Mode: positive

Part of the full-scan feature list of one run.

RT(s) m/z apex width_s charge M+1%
908 674.429 8.8e1 8 - -
908 496.241 8.6e1 8 2 56
908 842.533 8.5e1 9 - -
908 149.023 7.1e1 72 - -
908 949.515 6.7e1 4 1 62
908 712.456 6.6e1 7 - -
908 661.410 6.3e1 15 - -
908 850.548 5.6e1 5 - -
908 683.421 5.1e1 4 - -
908 873.434 5.0e1 5 - -
908 567.410 4.7e1 6 - -
908 813.951 4.3e1 3 - -
908 596.476 4.2e1 4 - -
909 719.409 1.6e2 5 - -
909 754.477 1.3e2 5 - -
909 539.373 1.2e2 7 1 42
909 402.197 1.2e2 5 2 40
909 679.372 1.1e2 4 1 43
909 724.434 1.1e2 4 - -
909 886.493 9.4e1 3 - -
909 821.450 8.9e1 8 - -
909 517.353 8.6e1 10 - -
909 184.983 4.6e1 7 - -
909 729.465 1.3e2 5 - -
909 852.568 1.2e2 8 - -
909 805.478 1.0e2 8 - -
909 748.484 9.2e1 10 - -
909 679.364 9.1e1 6 1 54
909 477.319 9.0e1 5 - -
909 663.393 7.3e1 3 - -
909 499.333 6.7e1 7 - -
909 689.420 6.6e1 9 - -
909 631.414 6.4e1 3 - -
909 101.009 5.0e1 46 - -
909 433.220 4.8e1 4 - -
910 868.571 8.5e1 3 - -
910 979.569 4.7e1 5 - -
910 391.283 4.2e1 3 - -
910 990.546 1.3e2 6 - -
910 832.495 1.3e2 6 - -
